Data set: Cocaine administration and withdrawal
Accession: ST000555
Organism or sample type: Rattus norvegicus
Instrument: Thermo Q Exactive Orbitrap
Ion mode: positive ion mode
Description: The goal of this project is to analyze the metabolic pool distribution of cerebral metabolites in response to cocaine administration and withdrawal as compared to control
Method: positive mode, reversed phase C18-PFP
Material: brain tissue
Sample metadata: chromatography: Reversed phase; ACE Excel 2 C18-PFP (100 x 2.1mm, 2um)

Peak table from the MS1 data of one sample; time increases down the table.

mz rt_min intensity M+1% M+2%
381.0 0.56 2.6e4 - -
190.0 0.56 2.6e4 - -
804.5 0.56 2.6e4 - -
607.0 0.56 2.5e4 - -
387.8 0.56 2.5e4 - -
484.8 0.56 2.4e4 - -
801.0 0.56 2.4e4 - -
265.1 0.56 9.5e4 26 -
445.1 0.56 5.8e4 - -
415.7 0.56 5.5e4 - -
162.2 0.56 5.5e4 - -
402.6 0.56 5.4e4 43 -
184.1 0.56 5.2e4 - -
401.6 0.56 4.8e4 - -
651.1 0.56 4.2e4 - -
431.9 0.56 4.1e4 - -
303.7 0.56 4.0e4 - -
585.6 0.56 4.0e4 - -
515.0 0.56 4.0e4 - -
606.0 0.56 3.7e4 - -
485.9 0.56 3.6e4 - -
584.5 0.56 3.5e4 - -
764.2 0.56 3.4e4 - -
668.6 0.56 3.3e4 - -
552.8 0.56 3.3e4 - -
483.7 0.56 3.2e4 - -
644.8 0.56 3.2e4 - -
530.9 0.56 3.2e4 - -
507.0 0.56 3.1e4 - -
262.2 0.56 3.1e4 - -
302.6 0.56 3.0e4 - -
626.8 0.56 2.9e4 - -
320.6 0.56 2.9e4 - -
286.8 0.56 2.8e4 - -
696.2 0.56 2.8e4 55 -
493.0 0.56 2.7e4 - -
525.9 0.56 2.7e4 - -
279.0 0.56 2.5e4 - -
251.1 0.57 1.1e5 - -
194.9 0.57 9.9e4 - -
161.1 0.57 5.8e4 - -
262.8 0.57 5.5e4 - -
514.0 0.57 4.8e4 - -
305.7 0.57 4.7e4 - -
572.8 0.57 4.6e4 - -
413.9 0.57 3.7e4 - -
558.5 0.57 3.5e4 - -
439.4 0.57 3.2e4 - -
497.5 0.57 3.2e4 - -
528.3 0.57 3.1e4 - -
231.0 0.57 2.9e4 - -
263.8 0.57 2.9e4 - -
446.7 0.57 2.8e4 - -
691.1 0.57 2.8e4 - -
738.9 0.57 2.8e4 - -
601.5 0.57 2.6e4 - -
499.7 0.57 2.5e4 - -
644.0 0.57 2.4e4 - -
248.8 0.58 8.8e4 - -
249.9 0.58 5.0e4 - -
306.7 0.58 4.1e4 - -
624.2 0.58 3.6e4 - -
694.2 0.58 3.3e4 - -
254.8 0.58 3.1e4 - -
722.4 0.58 3.0e4 - -
258.6 0.58 2.8e4 - -
500.9 0.58 2.6e4 - -
467.0 0.58 2.5e4 - -
318.5 0.58 4.5e4 - -
556.8 0.58 3.8e4 - -
298.3 0.58 3.2e4 - -
457.8 0.58 2.5e4 - -
112.2 0.59 3.8e4 - -
224.2 0.59 3.2e4 - -
502.7 0.59 2.6e4 - -
268.7 0.59 2.5e4 - -
334.9 0.59 2.5e4 - -
97.1 0.60 6.8e4 - -
440.9 0.60 3.7e4 - -
372.9 0.60 3.7e4 - -
540.8 0.60 3.3e4 - -
728.7 0.60 2.4e4 - -
159.1 0.60 7.8e4 - -
613.0 0.60 3.2e4 - -
629.8 0.60 3.0e4 - -
567.5 0.60 2.9e4 - -
619.3 0.60 2.4e4 - -
598.6 0.61 4.2e4 - -
674.9 0.61 2.7e4 - -
560.5 0.61 2.6e4 - -
800.2 0.61 2.5e4 - -
226.2 0.61 2.4e4 - -
171.0 0.62 9.5e4 - -
834.4 0.62 7.2e4 44 -
682.7 0.62 5.6e4 - -
81.2 0.62 4.6e4 - -
610.4 0.62 4.0e4 - -
916.6 0.62 3.9e4 - -
958.4 0.62 3.8e4 - -
974.5 0.62 3.6e4 - -
645.9 0.62 3.6e4 - -
412.9 0.62 3.4e4 - -
952.4 0.62 3.1e4 - -
502.2 0.62 2.6e4 - -
294.9 0.62 2.4e4 - -
426.7 0.62 1.2e5 - -
510.7 0.62 1.1e5 46 -
546.7 0.62 9.8e4 39 -
394.8 0.62 8.2e4 - -
310.9 0.62 7.9e4 - -
614.6 0.62 7.8e4 42 -
730.5 0.62 7.8e4 - -
462.7 0.62 7.5e4 - -
109.1 0.62 7.5e4 - -
782.6 0.62 7.0e4 - -
442.8 0.62 6.9e4 - -
594.7 0.62 6.5e4 - -
766.5 0.62 5.6e4 50 -
496.8 0.62 5.3e4 - -
344.9 0.62 5.2e4 - -
580.8 0.62 5.1e4 - -
512.7 0.62 4.9e4 - -
596.5 0.62 4.8e4 - -
227.1 0.62 4.7e4 - -
655.7 0.62 4.4e4 - -
989.0 0.62 4.3e4 - -
610.6 0.62 4.1e4 - -
260.9 0.62 4.1e4 - -
374.8 0.62 4.1e4 - -
577.9 0.62 3.9e4 - -
650.5 0.62 3.9e4 - -
616.8 0.62 3.6e4 - -
791.5 0.62 3.3e4 - -
734.5 0.62 3.1e4 - -
911.1 0.62 2.9e4 - -
877.7 0.62 2.7e4 - -
910.0 0.62 2.5e4 - -
714.6 0.63 1.1e5 53 -
85.1 0.63 9.2e4 - -
193.0 0.63 8.9e4 - -
526.7 0.63 8.7e4 - -
698.6 0.63 7.8e4 47 -
632.9 0.63 7.5e4 - -
662.6 0.63 7.5e4 44 -
155.0 0.63 6.9e4 - -
209.0 0.63 6.7e4 - -
480.8 0.63 6.4e4 - -
80.3 0.63 6.1e4 - -
798.5 0.63 6.0e4 - -
850.3 0.63 5.7e4 - -
603.8 0.63 5.6e4 - -
746.5 0.63 5.5e4 - -
530.7 0.63 5.5e4 - -
716.7 0.63 5.3e4 67 -
451.9 0.63 5.3e4 - -
621.8 0.63 5.2e4 - -
671.7 0.63 5.2e4 - -
564.7 0.63 5.1e4 - -
984.6 0.63 4.7e4 - -
945.9 0.63 4.3e4 80 -
700.4 0.63 4.3e4 - -
998.7 0.63 3.9e4 92 -
619.7 0.63 3.8e4 - -
436.0 0.63 3.8e4 - -
733.8 0.63 3.5e4 - -
902.3 0.63 3.5e4 - -
487.8 0.63 3.4e4 - -
378.8 0.63 3.2e4 - -
994.4 0.63 3.0e4 - -
569.6 0.63 2.6e4 - -
178.2 0.64 1.2e5 - -
232.1 0.64 1.0e5 - -
648.8 0.64 9.2e4 - -
592.0 0.64 7.9e4 - -
866.3 0.64 7.8e4 - -
976.7 0.64 7.7e4 - -
917.0 0.64 7.4e4 37 -
764.0 0.64 7.1e4 68 -
801.3 0.64 7.0e4 60 -
980.8 0.64 6.9e4 - -
903.2 0.64 6.4e4 88 -
703.8 0.64 6.3e4 - -
705.0 0.64 6.2e4 60 -
588.7 0.64 6.1e4 58 -
537.1 0.64 6.1e4 - -
841.8 0.64 6.0e4 65 -
604.7 0.64 6.0e4 - -
971.0 0.64 5.8e4 77 -
791.0 0.64 5.8e4 - -
526.1 0.64 5.8e4 - -
954.0 0.64 5.8e4 - -
794.5 0.64 5.8e4 - -
858.6 0.64 5.7e4 64 -
907.4 0.64 5.6e4 - -
519.9 0.64 5.6e4 - -
681.7 0.64 5.6e4 - -
627.6 0.64 5.5e4 - -
796.8 0.64 5.4e4 - -
567.0 0.64 5.3e4 - -
886.3 0.64 5.3e4 - -
